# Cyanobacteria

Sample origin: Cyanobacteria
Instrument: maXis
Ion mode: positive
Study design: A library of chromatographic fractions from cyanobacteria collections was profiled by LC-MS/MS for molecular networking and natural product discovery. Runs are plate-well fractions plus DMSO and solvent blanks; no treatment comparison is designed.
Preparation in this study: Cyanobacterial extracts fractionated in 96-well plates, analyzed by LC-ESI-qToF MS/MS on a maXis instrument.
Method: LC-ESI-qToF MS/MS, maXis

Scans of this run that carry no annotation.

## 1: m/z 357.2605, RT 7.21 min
99.064 71
118.834 57
177.115 84
207.146 72
217.106 60
237.101 56
300.163 63
314.222 59
320.871 60
321.217 57
327.179 66
352.824 63
355.222 100
355.281 64

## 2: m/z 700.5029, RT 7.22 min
165.164 9
183.173 6
237.217 5
244.154 23
247.238 5
293.251 7
522.383 6
536.395 100
537.400 38
538.405 9
539.396 7
682.449 25
683.453 14
684.449 7

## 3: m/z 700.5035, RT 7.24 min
183.174 6
244.155 21
247.244 13
275.238 8
293.246 6
362.305 9
518.382 8
522.376 6
536.396 100
537.397 42
538.401 11
682.454 35
683.457 10
684.456 6

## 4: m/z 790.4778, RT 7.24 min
161.131 10
170.086 11
205.093 10
220.092 9
430.896 10
445.278 13
532.190 10
616.378 11
634.389 29
643.865 11
699.913 10
722.447 100
723.448 37
724.444 12

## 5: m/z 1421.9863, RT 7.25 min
224.087 3
322.174 3
404.771 3
578.820 2
632.713 3
659.818 3
722.345 3
722.446 100
722.908 2
723.449 64
724.451 20
725.442 5
905.316 2
1345.017 2

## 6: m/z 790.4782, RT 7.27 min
119.086 9
184.072 11
244.153 7
266.139 8
314.282 8
536.377 8
576.395 21
577.374 8
627.747 7
634.394 14
722.447 100
723.446 47
724.456 16
787.493 8

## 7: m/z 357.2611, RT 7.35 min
111.119 41
144.036 45
159.001 43
175.116 43
181.102 38
187.924 36
221.052 37
263.240 43
280.190 45
281.213 40
288.919 42
308.253 38
355.223 52
355.285 100

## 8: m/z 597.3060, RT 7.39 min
147.846 17
293.215 22
447.388 18
480.242 17
491.222 18
503.242 31
521.256 29
523.229 19
538.297 17
553.287 100
554.288 89
563.227 19
594.324 18
595.395 21

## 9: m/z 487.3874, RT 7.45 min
140.075 60
149.095 58
157.056 60
197.102 55
224.102 59
293.206 100
335.186 64
350.287 62
356.177 61
425.661 55
433.742 65
475.747 65
478.236 62
485.789 91

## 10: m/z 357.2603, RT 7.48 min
109.102 48
117.070 45
130.083 38
131.088 41
157.101 41
201.097 33
220.941 30
226.096 31
279.191 41
329.198 32
338.384 30
355.179 96
355.224 78
355.283 100

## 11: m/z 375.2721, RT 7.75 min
124.005 32
165.049 52
291.196 33
313.200 42
319.191 34
334.210 37
337.208 36
342.207 46
343.659 30
352.970 32
355.213 30
358.122 44
372.260 43
373.236 100

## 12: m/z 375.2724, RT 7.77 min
135.039 36
175.119 35
247.169 51
288.205 49
295.225 35
304.183 40
304.350 43
308.125 43
331.365 38
337.201 46
354.377 36
357.200 47
357.240 38
373.233 100
